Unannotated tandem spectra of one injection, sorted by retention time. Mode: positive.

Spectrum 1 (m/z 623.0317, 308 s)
large [>30%]	477.985, 540.004, 558.015, 623.032
medium [5-30%]	269.921, 289.930, 290.914, 331.943, 333.938, 351.950, 353.945, 393.963, 395.959, 413.969, 415.966, 455.982, 457.979, 475.989, 541.005
small [<5%]	125.964, 245.920, 287.935, 291.926, 309.940, 311.936, 329.946, 373.955, 478.982

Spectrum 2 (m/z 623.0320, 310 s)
large [>30%]	477.984, 540.004, 558.015, 623.032
medium [5-30%]	269.923, 287.934, 289.930, 290.915, 331.943, 333.938, 351.950, 353.946, 373.955, 393.963, 395.959, 413.970, 415.966, 455.982, 457.978, 475.989, 541.007
small [<5%]	125.964, 274.919, 291.926, 311.935, 329.948, 352.935, 478.982

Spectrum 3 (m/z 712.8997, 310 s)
large [>30%]	86.063, 129.074, 201.104, 231.062, 302.104, 417.138
medium [5-30%]	143.056, 159.069, 173.104, 176.014, 187.123, 189.065, 199.159, 203.066, 229.100, 232.066, 247.058, 258.092, 274.108, 275.194, 284.148, 286.129, 300.142, 399.127, 419.142, 422.263, 433.131, 530.221

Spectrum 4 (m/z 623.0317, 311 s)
large [>30%]	477.985, 540.004, 558.015, 623.032
medium [5-30%]	269.922, 289.930, 290.914, 331.943, 351.951, 393.963, 413.970, 415.965, 455.983, 457.978, 475.989, 541.006
small [<5%]	125.964, 274.919, 287.935, 291.926, 311.936, 329.948, 333.939, 352.936, 353.946, 373.955, 395.959, 478.981

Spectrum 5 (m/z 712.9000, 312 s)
large [>30%]	86.064, 201.103, 231.063, 302.105, 417.138
medium [5-30%]	129.075, 147.087, 176.016, 187.122, 189.068, 199.161, 203.068, 213.049, 229.101, 232.064, 247.059, 258.091, 272.160, 276.158, 284.147, 286.128, 300.144, 342.194, 343.192, 385.201, 399.123, 418.141, 530.230

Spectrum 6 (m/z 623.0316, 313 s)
large [>30%]	477.985, 540.004, 558.016, 623.032
medium [5-30%]	289.929, 290.914, 331.944, 351.949, 393.963, 413.970, 415.965, 455.983, 457.979, 475.989, 541.006
small [<5%]	125.964, 269.924, 287.935, 291.926, 311.936, 329.946, 333.939, 353.947, 373.956, 391.968, 395.960, 411.973

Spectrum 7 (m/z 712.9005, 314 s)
large [>30%]	86.063, 201.103, 229.102, 231.063, 258.092, 302.104, 417.139
medium [5-30%]	129.075, 143.055, 159.068, 176.016, 187.123, 199.160, 203.066, 232.065, 247.059, 274.109, 275.192, 284.148, 286.127, 300.141, 303.109, 342.197, 399.122, 418.138, 433.128, 530.229, 664.417

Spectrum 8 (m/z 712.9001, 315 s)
large [>30%]	86.063, 129.075, 201.104, 231.062, 302.104, 417.136
medium [5-30%]	176.016, 187.051, 187.123, 189.066, 199.161, 203.066, 228.156, 229.101, 232.065, 247.058, 258.093, 274.109, 275.192, 284.146, 285.151, 286.125, 300.144, 385.200, 399.127, 418.142, 474.215, 530.224

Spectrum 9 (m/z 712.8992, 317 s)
large [>30%]	86.064, 201.103, 229.102, 231.062, 302.105, 417.137
medium [5-30%]	129.074, 143.055, 147.089, 159.069, 199.161, 203.066, 232.064, 233.060, 247.058, 258.093, 272.157, 274.108, 284.147, 286.126, 300.145, 303.107, 399.125, 418.144, 422.268, 474.218, 530.223, 664.412

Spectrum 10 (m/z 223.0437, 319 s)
large [>30%]	190.981, 207.012, 208.994
medium [5-30%]	91.027, 98.946, 130.973, 148.989, 151.001, 169.014, 192.977, 194.977, 196.958, 208.017, 209.992

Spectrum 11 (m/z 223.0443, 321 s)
large [>30%]	130.976, 190.981, 207.012, 208.995
medium [5-30%]	112.962, 148.986, 169.010, 208.014, 209.995, 210.992

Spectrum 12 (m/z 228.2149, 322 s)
large [>30%]	228.214
medium [5-30%]	88.043, 102.060, 116.080, 148.062, 181.077
small [<5%]	125.040

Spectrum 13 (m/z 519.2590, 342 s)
large [>30%]	519.258
medium [5-30%]	251.031, 307.098, 363.161, 364.166
small [<5%]	252.041, 308.099, 419.233

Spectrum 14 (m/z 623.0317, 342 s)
large [>30%]	477.985, 540.004, 558.015, 623.031
medium [5-30%]	269.922, 287.934, 289.930, 290.914, 331.943, 351.951, 353.946, 373.956, 393.963, 413.971, 415.966, 455.982, 457.978, 475.989, 541.007
small [<5%]	125.964, 291.926, 311.935, 329.948, 333.939, 395.959, 478.981, 559.019

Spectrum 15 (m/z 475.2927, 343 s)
large [>30%]	251.031, 307.097, 363.163
medium [5-30%]	252.035, 308.100, 364.165
small [<5%]	147.092, 419.227

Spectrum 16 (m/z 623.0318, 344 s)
large [>30%]	477.985, 540.004, 558.014, 623.031
medium [5-30%]	287.934, 289.930, 331.943, 351.951, 393.963, 413.971, 415.965, 455.982, 457.978, 475.989, 541.007
small [<5%]	125.963, 269.923, 290.916, 291.927, 311.936, 329.947, 333.939, 349.955, 352.936, 353.945, 373.956, 395.958, 478.983

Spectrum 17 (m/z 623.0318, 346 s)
large [>30%]	477.985, 540.004, 558.015, 623.031
medium [5-30%]	125.964, 269.923, 289.930, 331.943, 351.951, 353.947, 393.964, 395.960, 413.969, 415.966, 455.983, 457.980, 475.989, 541.007
small [<5%]	287.935, 290.914, 291.925, 309.941, 311.935, 329.947, 333.939, 349.954, 373.956, 478.983

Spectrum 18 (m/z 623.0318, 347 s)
large [>30%]	477.984, 540.004, 558.014, 623.032
medium [5-30%]	287.935, 289.930, 331.943, 351.949, 373.955, 393.963, 413.971, 415.965, 455.983, 457.980, 475.989, 541.007
small [<5%]	125.965, 245.922, 269.923, 290.915, 291.926, 311.935, 329.948, 333.939, 352.936, 353.947, 395.959, 478.981

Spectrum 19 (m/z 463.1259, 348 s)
large [>30%]	223.046, 225.025, 299.049
medium [5-30%]	167.034, 207.012, 224.046, 226.025, 227.023, 266.984, 281.037, 282.036, 283.019, 284.998, 300.052, 301.048, 355.058
small [<5%]	149.020, 208.013, 208.993, 228.002, 265.005, 267.989, 284.019, 285.996, 286.997, 297.071, 356.065, 360.014

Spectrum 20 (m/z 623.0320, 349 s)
large [>30%]	477.985, 540.004, 558.015, 623.031
medium [5-30%]	287.936, 289.929, 331.944, 333.939, 351.950, 393.964, 413.970, 415.965, 455.982, 457.978, 475.989, 541.005
small [<5%]	125.964, 269.923, 290.913, 291.926, 311.936, 329.948, 349.955, 353.947, 373.956, 391.967, 395.958, 478.979

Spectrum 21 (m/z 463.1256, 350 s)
large [>30%]	223.045, 225.026, 299.049, 300.051
medium [5-30%]	149.019, 207.012, 224.047, 226.026, 227.025, 281.036, 282.038, 283.018, 284.995, 301.045, 355.061
small [<5%]	73.013, 167.034, 168.037, 208.015, 208.992, 228.005, 266.983, 268.966, 285.996, 287.002, 297.069, 357.060, 359.017

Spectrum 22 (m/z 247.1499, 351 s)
large [>30%]	124.058
medium [5-30%]	98.028, 107.029, 120.052, 125.061, 148.061, 153.041, 154.049
small [<5%]	165.087

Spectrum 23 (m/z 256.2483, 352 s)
large [>30%]	256.247
medium [5-30%]	88.043, 102.060
small [<5%]	74.025, 79.022, 83.052, 85.067, 116.078, 130.095, 144.112, 158.128, 172.148, 214.199

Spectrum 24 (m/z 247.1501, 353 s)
large [>30%]	124.059
medium [5-30%]	83.028, 98.028, 107.033, 120.051, 121.056, 148.061, 154.049, 165.091
small [<5%]	125.060

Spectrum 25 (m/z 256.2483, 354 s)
large [>30%]	256.248
medium [5-30%]	88.043, 102.060
small [<5%]	93.036, 109.071

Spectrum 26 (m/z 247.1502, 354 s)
large [>30%]	124.059
medium [5-30%]	107.030, 120.053, 148.060, 153.038, 154.051
small [<5%]	155.052

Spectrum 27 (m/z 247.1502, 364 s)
large [>30%]	124.059, 148.062
medium [5-30%]	120.053, 125.061, 154.049, 172.089
small [<5%]	125.043

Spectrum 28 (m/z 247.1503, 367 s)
large [>30%]	124.059, 148.061
medium [5-30%]	83.026, 98.028, 103.022, 120.052, 154.051, 165.089
small [<5%]	153.042, 172.088

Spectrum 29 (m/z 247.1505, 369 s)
large [>30%]	124.059
medium [5-30%]	98.029, 103.024, 107.030, 120.053, 125.064, 148.063, 149.064, 154.047, 165.090
small [<5%]	111.997

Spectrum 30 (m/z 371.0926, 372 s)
large [>30%]	266.984, 268.965, 284.997, 299.050
medium [5-30%]	73.011, 91.025, 149.020, 167.033, 267.987, 269.963, 281.037, 283.015, 284.021, 285.996, 286.990, 287.995, 301.044, 303.009, 304.005, 355.063
small [<5%]	169.014, 170.012, 225.024, 250.954, 251.950, 270.957, 282.037, 300.063

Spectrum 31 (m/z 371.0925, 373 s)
large [>30%]	266.985, 284.998, 285.995, 299.048
medium [5-30%]	73.011, 91.025, 149.021, 151.000, 167.031, 169.010, 225.024, 250.949, 265.006, 267.981, 268.965, 269.970, 270.962, 281.033, 283.017, 284.016, 286.994, 300.050, 301.046, 303.009, 368.420, 369.420
small [<5%]	132.985, 287.994

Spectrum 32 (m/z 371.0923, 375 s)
large [>30%]	266.984, 268.966, 284.997
medium [5-30%]	73.012, 74.011, 91.025, 149.018, 167.032, 169.012, 225.028, 267.987, 269.966, 270.961, 281.035, 283.015, 285.999, 286.997, 299.046, 300.053, 301.047, 303.011, 355.058, 368.419, 369.418

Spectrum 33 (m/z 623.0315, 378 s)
large [>30%]	477.985, 540.004, 558.015, 623.032
medium [5-30%]	269.923, 289.930, 329.948, 331.943, 351.950, 393.963, 413.970, 415.966, 455.983, 457.979, 475.990, 541.005
small [<5%]	125.963, 274.918, 287.934, 290.914, 291.924, 333.939, 352.934, 353.946, 373.957, 391.968, 395.959, 478.984

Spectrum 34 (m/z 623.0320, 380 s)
large [>30%]	477.985, 540.004, 558.015, 623.032
medium [5-30%]	125.964, 269.923, 289.930, 291.925, 331.943, 351.950, 393.963, 413.970, 415.966, 455.983, 457.978, 475.990, 541.006
small [<5%]	287.935, 290.916, 311.936, 329.948, 333.939, 352.934, 353.946, 391.968, 395.959

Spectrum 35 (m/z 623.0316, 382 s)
large [>30%]	477.985, 540.003, 558.016, 623.031
medium [5-30%]	269.923, 289.930, 290.914, 329.946, 331.943, 351.950, 393.963, 413.970, 415.966, 455.983, 457.979, 475.989, 541.006
small [<5%]	125.964, 287.935, 291.925, 309.939, 333.938, 352.935, 353.946, 373.957, 395.960, 478.982, 559.017

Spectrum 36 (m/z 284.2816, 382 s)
large [>30%]	284.280
medium [5-30%]	88.043, 116.078
small [<5%]	83.051, 149.113

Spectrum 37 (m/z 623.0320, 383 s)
large [>30%]	477.985, 540.004, 558.014, 623.031
medium [5-30%]	289.930, 329.948, 331.943, 351.951, 353.946, 393.963, 413.970, 415.965, 455.983, 457.978, 475.990, 541.007
small [<5%]	125.964, 269.924, 274.918, 287.934, 290.914, 291.926, 333.938, 373.957, 391.970, 395.960, 478.982

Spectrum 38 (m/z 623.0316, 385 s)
large [>30%]	477.985, 540.004, 558.014, 623.032
medium [5-30%]	289.931, 329.947, 331.943, 351.951, 353.945, 393.963, 413.970, 415.966, 455.983, 457.979, 475.989, 541.008
small [<5%]	125.964, 269.923, 287.935, 290.914, 291.926, 311.936, 333.938, 349.953, 373.957, 395.958, 478.981

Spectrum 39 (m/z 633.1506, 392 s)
large [>30%]	357.060, 633.150
medium [5-30%]	223.046, 225.038, 227.022, 267.982, 281.038, 284.998, 285.998, 286.992, 299.050, 300.050, 301.047, 355.059, 356.062, 358.056, 359.017, 361.015, 373.089
small [<5%]	73.012, 91.025, 149.018, 224.046, 283.032, 287.991, 360.022, 362.016, 431.078

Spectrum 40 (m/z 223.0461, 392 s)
large [>30%]	190.981, 207.015, 208.993
medium [5-30%]	155.953, 191.977, 209.990, 210.976

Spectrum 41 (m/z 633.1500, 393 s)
large [>30%]	357.058, 633.151
medium [5-30%]	223.046, 224.047, 225.026, 226.027, 227.021, 284.996, 285.996, 286.995, 299.049, 300.051, 301.047, 355.059, 356.061, 358.057, 361.018
small [<5%]	73.011, 167.032, 266.987, 267.986, 268.984, 282.037, 283.039, 359.018, 360.021, 373.089, 431.083

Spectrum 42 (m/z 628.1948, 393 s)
large [>30%]	223.046, 284.997, 299.049, 355.060, 356.061
medium [5-30%]	73.011, 149.021, 167.032, 224.048, 225.025, 226.028, 266.985, 281.039, 285.997, 286.994, 297.068, 300.050, 301.047, 303.007, 341.007, 357.058, 359.020, 360.021, 361.016, 371.092, 372.092, 373.081, 429.082

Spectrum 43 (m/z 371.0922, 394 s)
large [>30%]	266.986, 284.996, 299.050
medium [5-30%]	73.011, 149.020, 265.004, 267.987, 268.967, 269.966, 281.039, 283.018, 285.995, 286.995, 300.050, 301.048, 303.008, 368.415

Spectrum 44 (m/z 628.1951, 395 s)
large [>30%]	223.045, 225.025, 284.996, 299.049, 355.060, 356.061
medium [5-30%]	73.012, 149.020, 167.033, 207.013, 224.047, 226.025, 266.983, 281.037, 282.037, 285.997, 286.994, 297.070, 300.049, 301.048, 341.009, 357.057, 358.058, 359.019, 360.019, 371.093, 373.082, 429.082

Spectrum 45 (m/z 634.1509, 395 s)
large [>30%]	634.149
medium [5-30%]	223.046, 224.047, 225.041, 227.022, 284.996, 285.997, 286.995, 299.046, 300.050, 301.046, 302.047, 355.063, 356.062, 357.057, 358.059, 361.018, 362.016
small [<5%]	226.031, 266.989, 269.989, 283.032, 287.995, 303.045, 359.050, 360.021, 372.089, 373.091

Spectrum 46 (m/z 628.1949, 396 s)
large [>30%]	223.046, 225.026, 284.995, 299.049, 355.060, 356.060, 359.019
medium [5-30%]	73.012, 149.020, 167.033, 224.046, 226.025, 266.984, 281.037, 285.996, 286.996, 300.051, 301.048, 303.008, 341.006, 357.059, 358.060, 360.019, 371.092, 372.092, 373.085, 429.081, 625.035

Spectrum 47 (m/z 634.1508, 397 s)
large [>30%]	634.150
medium [5-30%]	73.012, 167.030, 225.041, 226.040, 227.026, 285.998, 286.994, 299.050, 300.050, 301.047, 356.065, 357.058, 358.060, 359.064, 361.014, 362.019
small [<5%]	193.063, 228.024, 268.982, 282.038, 284.995, 343.008, 359.016, 432.078

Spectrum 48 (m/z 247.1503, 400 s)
large [>30%]	124.059
medium [5-30%]	120.052, 148.063, 154.048, 165.089
small [<5%]	83.026, 107.030, 125.061, 130.039, 153.041

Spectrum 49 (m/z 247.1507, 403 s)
large [>30%]	124.059
medium [5-30%]	83.027, 107.030, 120.052, 125.062, 148.061, 154.049, 165.090
small [<5%]	70.031, 172.089

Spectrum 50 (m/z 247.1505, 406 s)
large [>30%]	124.059
medium [5-30%]	107.031, 120.053, 148.062, 154.049, 165.089
small [<5%]	70.029, 83.026, 98.028, 125.061, 149.066, 172.091

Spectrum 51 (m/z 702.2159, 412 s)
large [>30%]	223.045, 284.995, 299.047, 355.060, 356.061, 359.019
medium [5-30%]	73.012, 149.019, 167.032, 224.048, 225.026, 226.023, 266.982, 281.037, 285.997, 297.069, 300.051, 301.046, 303.006, 341.008, 357.058, 360.019, 361.015, 371.091, 373.087, 429.083, 430.084, 445.115

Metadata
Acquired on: impact HD
Run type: pooled QC
Title: Human Skin Microbiome Isolates
Repository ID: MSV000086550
